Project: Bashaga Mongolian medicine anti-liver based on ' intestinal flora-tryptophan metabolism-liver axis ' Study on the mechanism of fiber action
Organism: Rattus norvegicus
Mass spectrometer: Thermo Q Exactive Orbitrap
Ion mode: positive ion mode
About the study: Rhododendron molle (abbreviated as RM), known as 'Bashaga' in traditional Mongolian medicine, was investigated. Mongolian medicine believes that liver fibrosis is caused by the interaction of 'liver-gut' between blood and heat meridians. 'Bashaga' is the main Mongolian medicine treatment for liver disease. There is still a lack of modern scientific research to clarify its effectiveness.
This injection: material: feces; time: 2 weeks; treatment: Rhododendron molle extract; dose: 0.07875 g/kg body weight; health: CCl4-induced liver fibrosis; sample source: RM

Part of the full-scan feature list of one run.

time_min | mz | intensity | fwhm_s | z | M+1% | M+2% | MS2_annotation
6.24 | 441.3364 | 9.6e6 | 11 | 1 | 31 | - | C29H45O3+
6.24 | 443.3522 | 7.5e6 | 11 | 1 | 30 | 5 |
6.24 | 311.1851 | 7.4e6 | 9 | 1 | 18 | - |
6.24 | 483.3446 | 5.7e6 | 9 | 1 | 31 | - |
6.24 | 177.1638 | 3.8e6 | 9 | - | - | - |
6.24 | 239.1430 | 3.6e6 | 15 | 2 | 31 | - |
6.24 | 488.3172 | 2.7e6 | 9 | 1 | 35 | - |
6.28 | 357.2786 | 2.5e8 | 15 | 1 | 27 | 4 |
6.28 | 375.2892 | 2.8e7 | 9 | 1 | 26 | 4 |
6.28 | 339.2681 | 1.7e7 | 15 | 1 | 25 | 3 | C24H35O+
6.28 | 669.4906 | 1.0e7 | 9 | 1 | 38 | - |
6.28 | 457.3311 | 7.2e6 | 11 | 1 | 32 | - | C29H45O4+
6.28 | 299.2580 | 6.4e6 | 11 | 1 | 18 | - | C18H35O3+
6.28 | 339.2515 | 5.2e6 | 13 | 1 | 20 | - |
6.28 | 439.3206 | 5.0e6 | 11 | 1 | 30 | - | C29H43O3+
6.28 | 426.2614 | 4.8e6 | 9 | 1 | 22 | - |
6.28 | 263.2369 | 3.8e6 | 15 | 1 | 20 | - |
6.28 | 647.5088 | 3.0e6 | 9 | 1 | 31 | - |
6.28 | 248.1483 | 2.7e6 | 15 | 2 | 26 | - |
6.32 | 298.3468 | 2.5e7 | 9 | 1 | 20 | - | C20H44N+
6.32 | 453.3361 | 2.7e6 | 9 | 1 | 35 | - | C30H45O3+
6.39 | 300.2897 | 9.6e6 | 9 | 1 | 20 | - |
6.39 | 487.3417 | 3.7e6 | 11 | 1 | 32 | - |
6.39 | 343.2631 | 3.0e6 | 11 | 1 | 22 | - |
6.42 | 391.2841 | 6.5e7 | 9 | 1 | 25 | 18 |
6.42 | 373.2736 | 4.4e7 | 9 | 1 | 26 | 3 |
6.42 | 355.2630 | 3.0e7 | 9 | 1 | 24 | - | C24H35O2+
6.42 | 376.2593 | 2.5e7 | 9 | 1 | 22 | 2 |
6.42 | 413.2660 | 2.1e7 | 9 | 1 | 26 | - |
6.42 | 309.2576 | 6.4e6 | 9 | 1 | 22 | - |
6.42 | 398.2413 | 5.9e6 | 9 | 1 | 22 | - |
6.42 | 409.3425 | 4.4e6 | 9 | 1 | 25 | - |
6.42 | 337.2525 | 3.1e6 | 9 | 1 | 24 | - |
6.46 | 316.3210 | 5.5e7 | 9 | 1 | 20 | 2 |
6.46 | 298.3105 | 2.7e6 | 9 | 1 | 28 | - |
6.53 | 415.2114 | 1.3e7 | 9 | 1 | 25 | - |
6.53 | 437.1934 | 4.2e6 | 7 | 1 | 26 | - |
6.53 | 330.3365 | 3.0e6 | 9 | 1 | 21 | - | C20H44NO2+
6.57 | 528.3378 | 6.0e6 | 11 | 1 | 24 | - | C24H50NO11+
6.68 | 286.3104 | 5.8e6 | 15 | 1 | 18 | - |
6.71 | 297.2425 | 7.2e6 | 9 | 1 | 19 | - |
6.71 | 337.2350 | 4.7e6 | 9 | 1 | 17 | - |
6.71 | 279.2319 | 3.5e6 | 17 | 1 | 20 | - |
6.75 | 314.3053 | 3.0e6 | 11 | 1 | 23 | - |
6.75 | 542.3172 | 2.9e6 | 9 | 1 | 29 | - |
6.78 | 441.3364 | 3.7e7 | 11 | 1 | 32 | - | C29H45O3+
6.78 | 443.3521 | 2.5e7 | 13 | 1 | 32 | 5 |
6.78 | 459.3469 | 1.8e7 | 11 | 1 | 32 | - | C29H47O4+
6.78 | 440.2771 | 1.6e7 | 11 | 1 | 22 | 3 |
6.78 | 483.3446 | 1.2e7 | 9 | 1 | 31 | - |
6.78 | 423.3257 | 1.1e7 | 11 | 1 | 31 | - | C29H43O2+
6.78 | 355.2632 | 7.2e6 | 13 | 1 | 24 | - |
6.78 | 407.3309 | 4.0e6 | 17 | 1 | 32 | - | C29H43O+
6.78 | 385.3425 | 3.5e6 | 11 | 1 | 26 | - | C22H44N2O3 [M+H]+
6.78 | 367.2997 | 3.3e6 | 9 | 1 | 30 | - | C26H39O+
6.82 | 183.0806 | 4.2e7 | 11 | 1 | 13 | - |
6.82 | 373.2737 | 1.1e7 | 11 | 1 | 24 | - |
6.82 | 473.3262 | 4.8e6 | 11 | 1 | 33 | - | C29H45O5+
6.82 | 328.3210 | 4.6e6 | 11 | 1 | 22 | - |
6.82 | 177.1639 | 4.1e6 | 13 | 1 | 15 | - |
6.82 | 118.0654 | 4.1e6 | 11 | - | - | - |
6.82 | 310.3103 | 3.6e6 | 11 | 1 | 22 | - |
6.89 | 425.3414 | 1.8e7 | 15 | 1 | 30 | - | C29H45O2+
6.89 | 311.6983 | 3.0e6 | 15 | 2 | 37 | - |
6.96 | 209.1537 | 6.0e6 | 9 | 1 | 11 | - | C13H21O2+
7.03 | 427.3570 | 4.1e7 | 9 | 1 | 30 | 4 | C29H47O2+
7.03 | 409.3463 | 1.2e7 | 9 | 1 | 32 | - | C29H45O+
7.03 | 111.0395 | 5.6e6 | 92 | - | - | - |
7.03 | 139.9880 | 4.8e6 | 80 | 1 | 5 | 36 |
7.03 | 445.3676 | 4.0e6 | 9 | 1 | 34 | - | C29H49O3+
7.03 | 112.0183 | 2.8e6 | 56 | - | - | - |
7.07 | 102.0343 | 1.3e7 | 37 | - | - | - |
7.07 | 111.0206 | 6.9e6 | 88 | - | - | - |
7.07 | 260.0740 | 6.1e6 | 7 | - | - | - |
7.07 | 330.3365 | 3.6e6 | 11 | - | - | - |
7.11 | 316.3209 | 6.9e6 | 11 | 1 | 20 | - |
7.14 | 586.3794 | 3.8e6 | 11 | 1 | 28 | - |
7.18 | 441.3361 | 1.8e7 | 19 | 1 | 33 | - | C29H45O3+
7.18 | 177.1638 | 4.3e6 | 13 | - | - | - |
7.18 | 478.2927 | 3.0e6 | 8 | - | - | - |
7.18 | 415.3198 | 2.9e6 | 15 | 1 | 29 | - |
7.21 | 785.5914 | 5.5e8 | 10 | 1 | 54 | 15 |
7.21 | 321.2574 | 2.3e7 | 10 | 1 | 23 | 2 | C24H33+
7.21 | 357.2602 | 9.7e6 | 10 | 1 | 16 | - |
7.21 | 357.2554 | 9.5e6 | 12 | 1 | 27 | - |
7.21 | 247.1691 | 8.6e6 | 10 | 1 | 17 | - | C16H23O2+
7.21 | 604.3236 | 7.8e6 | 8 | 1 | 32 | - |
7.21 | 161.1325 | 7.2e6 | 10 | 1 | 13 | - |
7.21 | 275.2003 | 7.2e6 | 10 | 1 | 16 | - |
7.21 | 203.1794 | 6.9e6 | 10 | 1 | 14 | - |
7.21 | 531.2725 | 5.6e6 | 12 | 1 | 26 | 36 |
7.21 | 261.1847 | 5.2e6 | 10 | 1 | 20 | - |
7.21 | 263.2005 | 4.9e6 | 10 | 1 | 9 | - |
7.21 | 412.2732 | 4.5e6 | 10 | 2 | 68 | - |
7.21 | 357.3083 | 4.0e6 | 8 | - | - | - |
7.21 | 121.1014 | 4.0e6 | 10 | - | - | - |
7.21 | 249.1847 | 3.9e6 | 10 | - | - | - |
7.21 | 163.1481 | 3.4e6 | 10 | - | - | - |
7.21 | 490.2459 | 3.3e6 | 12 | 1 | 31 | 47 |
7.21 | 177.1274 | 3.3e6 | 10 | - | - | - |
7.21 | 145.1012 | 2.8e6 | 12 | - | - | - |
7.25 | 357.2785 | 1.6e9 | 10 | 1 | 26 | 4 |
7.25 | 339.2680 | 1.2e8 | 10 | 1 | 25 | 3 |
7.25 | 807.5732 | 7.7e7 | 10 | 1 | 56 | 16 |
7.25 | 375.2890 | 5.0e7 | 10 | 1 | 27 | 5 |
7.25 | 415.2812 | 3.6e7 | 10 | 1 | 28 | - |
7.25 | 767.5809 | 2.4e7 | 8 | 1 | 72 | 17 |
7.25 | 215.1794 | 1.8e7 | 10 | 1 | 14 | - | C16H23+
7.25 | 243.2106 | 1.6e7 | 10 | 1 | 20 | - | C18H27+
7.25 | 195.1380 | 1.1e7 | 10 | 1 | 12 | - |
7.25 | 608.4188 | 1.1e7 | 10 | 2 | 77 | - |
7.25 | 229.1950 | 1.0e7 | 10 | 1 | 20 | - | C17H25+
7.25 | 175.1481 | 9.0e6 | 10 | 1 | 12 | - | C13H19+
7.25 | 189.1637 | 8.9e6 | 10 | 1 | 14 | - | C14H21+
7.25 | 221.1535 | 8.5e6 | 10 | 1 | 17 | - | C14H21O2+
7.25 | 823.5403 | 8.4e6 | 10 | 1 | 67 | 30 |
7.25 | 431.2559 | 6.7e6 | 8 | - | - | - |
7.25 | 135.1169 | 6.4e6 | 10 | 1 | 17 | - |
7.25 | 201.1637 | 6.1e6 | 12 | 1 | 22 | - |
7.25 | 133.1013 | 5.9e6 | 10 | 1 | 6 | - |
7.25 | 147.1168 | 5.5e6 | 10 | 1 | 10 | - |
7.25 | 149.1325 | 5.1e6 | 10 | - | - | - |
7.25 | 118.0654 | 4.9e6 | 12 | - | - | - |
7.25 | 207.1379 | 4.5e6 | 10 | 1 | 10 | - |
7.25 | 119.0858 | 4.3e6 | 10 | - | - | - |
7.25 | 181.1222 | 4.2e6 | 10 | - | - | - |
7.25 | 235.1691 | 4.1e6 | 10 | 1 | 15 | - |
7.25 | 187.1481 | 4.0e6 | 10 | 1 | 7 | - |
7.25 | 301.2159 | 3.8e6 | 10 | - | - | - |
7.25 | 785.6670 | 3.6e6 | 8 | - | - | - |
7.25 | 159.1169 | 3.5e6 | 10 | - | - | - |
7.25 | 146.0600 | 3.1e6 | 13 | - | - | - |
7.25 | 839.5117 | 2.8e6 | 8 | 1 | 54 | 94 |
7.28 | 520.3396 | 5.0e6 | 14 | 1 | 30 | - | LPC 18:2, C26H50NO7P [M+H]+
7.28 | 542.3214 | 4.6e6 | 10 | 1 | 28 | - |
7.28 | 331.2476 | 2.8e6 | 12 | 1 | 14 | - |
7.32 | 373.2734 | 2.0e7 | 8 | 1 | 24 | - |
7.32 | 355.2632 | 1.9e7 | 8 | 1 | 26 | - |
7.32 | 500.2593 | 1.1e7 | 10 | 1 | 24 | - |
7.32 | 408.3105 | 8.2e6 | 8 | 1 | 21 | - |
7.32 | 423.3253 | 7.0e6 | 19 | 1 | 33 | - | C29H43O2+
7.32 | 783.5761 | 6.7e6 | 6 | 1 | 49 | - |
7.32 | 413.2656 | 6.1e6 | 8 | 1 | 26 | - |
7.32 | 257.1534 | 4.3e6 | 17 | - | - | - |
7.32 | 473.2403 | 4.2e6 | 8 | - | - | - |
7.32 | 342.3366 | 4.1e6 | 8 | 1 | 19 | - |
7.32 | 371.2401 | 3.7e6 | 10 | - | - | - |
7.32 | 337.2523 | 3.1e6 | 8 | - | - | - |
7.35 | 427.3570 | 1.4e7 | 8 | 1 | 32 | - | C29H47O2+
7.35 | 409.3462 | 7.5e6 | 8 | 1 | 30 | - | C29H45O+
7.35 | 149.0962 | 7.3e6 | 11 | 1 | 11 | - |
7.35 | 263.1641 | 3.1e6 | 8 | - | - | - |
7.49 | 457.3311 | 5.2e7 | 9 | 1 | 32 | - | C29H45O4+
7.49 | 439.3207 | 4.9e6 | 11 | 1 | 29 | - | C29H43O3+
7.49 | 369.2424 | 3.9e6 | 9 | 1 | 27 | - | C24H33O3+
7.49 | 506.3841 | 3.7e6 | 9 | 1 | 36 | - | C30H52NO5+
7.49 | 313.2736 | 3.0e6 | 11 | 1 | 20 | - |
7.57 | 540.3685 | 8.7e6 | 9 | 1 | 37 | 7 |
7.57 | 522.3581 | 3.7e6 | 9 | 1 | 39 | - | C33H48NO4+
7.60 | 459.3473 | 6.0e6 | 6 | 1 | 32 | - |
7.67 | 237.2214 | 1.3e7 | 9 | 1 | 15 | - |
7.67 | 255.2319 | 1.3e7 | 9 | 1 | 17 | - | C16H31O2+
7.67 | 219.2109 | 5.7e6 | 9 | 1 | 15 | - | C16H27+
7.67 | 351.2531 | 5.0e6 | 9 | 1 | 26 | - | C21H35O4+
7.71 | 454.2929 | 2.5e7 | 9 | 1 | 23 | 4 | LPE 16:0, C21H44NO7P [M+H]+
7.71 | 277.2163 | 4.1e6 | 11 | 1 | 20 | - | C18H29O2+
7.82 | 371.2944 | 3.6e7 | 9 | 1 | 26 | 3 | C25H39O2+
7.86 | 496.3398 | 2.3e7 | 9 | 1 | 26 | 5 | LPC 16:0, C24H50NO7P [M+H]+
7.86 | 300.2719 | 3.4e6 | 11 | 1 | 18 | - | C18H38NS+
7.93 | 443.1829 | 2.8e6 | 9 | 1 | 21 | - |
7.96 | 329.2686 | 4.2e6 | 11 | 1 | 20 | - |
7.96 | 351.2506 | 4.0e6 | 11 | 1 | 23 | - |
7.96 | 443.3520 | 3.5e6 | 9 | 1 | 31 | - |
8.00 | 279.2319 | 5.8e6 | 11 | 1 | 19 | - |
8.00 | 415.3205 | 4.5e6 | 11 | 1 | 28 | - | C27H43O3+
8.04 | 401.3414 | 4.4e6 | 9 | 1 | 25 | - |
8.11 | 439.3207 | 6.2e6 | 9 | 1 | 32 | - | C29H43O3+
8.11 | 480.3084 | 3.4e6 | 11 | 1 | 24 | - | LPE 18:1, C23H46NO7P [M+H]+
8.15 | 438.2979 | 4.9e6 | 9 | 1 | 22 | - |
8.15 | 313.2736 | 3.3e6 | 9 | 1 | 23 | - |
8.15 | 353.2668 | 2.8e6 | 9 | 1 | 20 | 69 |
8.22 | 271.2267 | 9.2e6 | 9 | 1 | 18 | - |
8.26 | 427.3573 | 1.5e7 | 11 | 1 | 29 | - |
8.26 | 365.2686 | 5.0e6 | 6 | 1 | 24 | - | C22H37O4+
8.26 | 441.3366 | 2.7e6 | 15 | 1 | 33 | - | C29H45O3+
8.29 | 281.2475 | 3.0e7 | 13 | 1 | 18 | 2 |
8.29 | 409.3464 | 1.7e7 | 9 | 1 | 31 | - | C29H45O+
8.29 | 299.2580 | 5.6e6 | 22 | 1 | 19 | - | C18H35O3+
8.29 | 522.3555 | 5.1e6 | 11 | 1 | 30 | - | LPC 18:1, C26H52NO7P [M+H]+
8.29 | 457.3311 | 4.8e6 | 11 | 1 | 30 | - |
8.29 | 205.1588 | 2.8e6 | 11 | - | - | - |
8.33 | 443.3518 | 5.0e7 | 9 | 1 | 30 | 5 |
8.33 | 425.3412 | 3.0e7 | 9 | 1 | 30 | - | C29H45O2+
8.33 | 235.1692 | 6.8e6 | 9 | 1 | 17 | - |
8.33 | 249.1849 | 3.8e6 | 11 | 1 | 19 | - | C16H25O2+
8.33 | 407.3306 | 2.7e6 | 9 | 1 | 31 | - |
8.36 | 277.2162 | 3.8e6 | 19 | 1 | 18 | - | C18H29O2+
8.36 | 317.2087 | 2.7e6 | 9 | 1 | 21 | - |
8.51 | 263.2370 | 2.1e7 | 13 | 1 | 18 | 2 |
8.51 | 359.2943 | 7.0e6 | 9 | 1 | 25 | - |
